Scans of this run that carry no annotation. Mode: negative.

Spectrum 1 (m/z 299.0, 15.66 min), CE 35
# m/z, INTENSITY
253.1, 100
254.9, 4
281.1, 3

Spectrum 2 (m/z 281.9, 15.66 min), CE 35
# m/z, INTENSITY
236.0, 100
238.1, 4
245.9, 5
263.9, 6

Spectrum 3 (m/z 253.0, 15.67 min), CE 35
# m/z, INTENSITY
207.1, 100

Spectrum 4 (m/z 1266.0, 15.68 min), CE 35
# m/z, INTENSITY
1105.9, 100

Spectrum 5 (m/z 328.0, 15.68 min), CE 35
# m/z, INTENSITY
235.8, 23
240.9, 3
270.0, 3
281.9, 100
282.9, 4
283.9, 2
292.0, 5
308.1, 2
309.6, 5
310.3, 5

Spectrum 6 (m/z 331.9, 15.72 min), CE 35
# m/z, INTENSITY
238.3, 4
245.0, 2
286.0, 100
296.0, 3
314.1, 5

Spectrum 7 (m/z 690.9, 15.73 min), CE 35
# m/z, INTENSITY
529.3, 34
644.8, 100
645.4, 72
673.9, 59
684.3, 81
690.7, 59

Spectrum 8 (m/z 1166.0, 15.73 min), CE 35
# m/z, INTENSITY
906.2, 27
1006.4, 100
1148.3, 36
1158.4, 94

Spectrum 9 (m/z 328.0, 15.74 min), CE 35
# m/z, INTENSITY
236.0, 17
242.2, 3
266.7, 3
273.6, 3
279.8, 4
282.0, 100
283.9, 8
298.2, 9
308.3, 3
310.1, 14
312.8, 7

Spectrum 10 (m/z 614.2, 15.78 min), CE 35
# m/z, INTENSITY
481.9, 38
525.8, 55
530.8, 51
543.1, 100
555.5, 20
567.7, 37
568.8, 58
604.1, 69

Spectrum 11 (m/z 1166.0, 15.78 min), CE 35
# m/z, INTENSITY
906.3, 7
1005.9, 100
1147.3, 27
1148.5, 10

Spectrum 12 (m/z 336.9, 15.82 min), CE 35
# m/z, INTENSITY
147.0, 12
191.0, 100
248.8, 3
252.2, 4
262.9, 13
268.9, 7
274.9, 3
290.8, 13
293.0, 93
300.2, 2
301.1, 5
307.2, 4
318.6, 4

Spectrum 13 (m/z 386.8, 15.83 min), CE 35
# m/z, INTENSITY
195.2, 5
340.9, 100
342.5, 2
364.9, 4
368.9, 18
377.9, 8

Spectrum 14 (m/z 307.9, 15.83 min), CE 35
# m/z, INTENSITY
209.9, 2
215.9, 37
217.9, 2
253.2, 4
261.1, 7
262.0, 9
263.2, 7
263.9, 100
289.0, 6
290.0, 2

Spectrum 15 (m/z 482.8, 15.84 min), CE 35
# m/z, INTENSITY
336.9, 100
349.0, 11
381.8, 20
387.2, 39
393.1, 24
399.1, 11
408.5, 28
410.0, 23
414.9, 10
436.0, 46
436.7, 16
439.1, 23
452.1, 9
454.8, 31
465.0, 15
465.9, 20
473.8, 24
474.5, 10

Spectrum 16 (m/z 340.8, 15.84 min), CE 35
# m/z, INTENSITY
184.1, 5
233.2, 5
294.9, 36
296.1, 6
296.8, 100
313.0, 8
323.0, 77
331.4, 8

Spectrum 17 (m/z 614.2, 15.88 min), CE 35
# m/z, INTENSITY
271.4, 32
491.4, 56
549.9, 58
595.9, 100
597.6, 26

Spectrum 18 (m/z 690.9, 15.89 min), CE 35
# m/z, INTENSITY
600.1, 16
618.5, 35
623.1, 7
629.0, 12
645.0, 100
654.6, 18
672.8, 23
678.8, 10
682.3, 16

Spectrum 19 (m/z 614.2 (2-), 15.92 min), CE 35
# m/z, INTENSITY
524.8, 69
567.7, 100
586.7, 22
591.8, 35
595.7, 78
598.4, 20
605.0, 72
606.5, 66

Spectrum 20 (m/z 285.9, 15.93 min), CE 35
# m/z, INTENSITY
197.8, 8
211.8, 3
223.4, 4
240.0, 100
242.0, 17
267.4, 3
268.1, 3
271.0, 4

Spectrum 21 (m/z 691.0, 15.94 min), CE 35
# m/z, INTENSITY
544.7, 38
567.0, 52
593.2, 84
622.9, 68
635.1, 54
643.9, 25
645.2, 100
655.0, 56
662.3, 98
672.1, 57
672.8, 50
682.1, 17

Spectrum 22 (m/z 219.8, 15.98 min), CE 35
# m/z, INTENSITY
146.0, 3
148.9, 4
173.8, 6
175.9, 34
201.8, 100
205.0, 31
219.9, 5

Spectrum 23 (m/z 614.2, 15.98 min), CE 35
# m/z, INTENSITY
297.0, 35
359.8, 54
520.9, 65
545.1, 59
573.0, 24
591.5, 44
595.9, 88
598.9, 19
604.9, 100

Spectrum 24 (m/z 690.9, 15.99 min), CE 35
# m/z, INTENSITY
314.6, 22
407.0, 22
599.2, 31
644.6, 34
654.3, 42
663.0, 35
669.2, 29
672.8, 46
682.3, 100
683.3, 17

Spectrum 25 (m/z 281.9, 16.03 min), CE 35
# m/z, INTENSITY
236.0, 100
238.0, 5
246.1, 6
253.7, 2
263.9, 6

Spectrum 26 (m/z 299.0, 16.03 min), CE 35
# m/z, INTENSITY
253.0, 100
254.9, 4
281.3, 3

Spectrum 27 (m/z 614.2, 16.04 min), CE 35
# m/z, INTENSITY
475.8, 27
489.8, 30
545.9, 29
548.9, 100
586.7, 46
594.9, 100
596.0, 18
606.7, 68

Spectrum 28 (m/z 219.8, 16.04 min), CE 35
# m/z, INTENSITY
145.8, 10
173.9, 7
175.8, 36
182.1, 2
201.9, 100
205.0, 44
219.8, 4

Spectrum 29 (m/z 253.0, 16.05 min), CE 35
# m/z, INTENSITY
207.0, 100
209.0, 3

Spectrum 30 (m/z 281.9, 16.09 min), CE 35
# m/z, INTENSITY
236.0, 100
246.0, 3
264.0, 7

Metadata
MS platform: LTQ-FT (Thermo Fisher Scientific)
Sample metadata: a blank or control run
Title: LC-MS analysis of parsley
Repository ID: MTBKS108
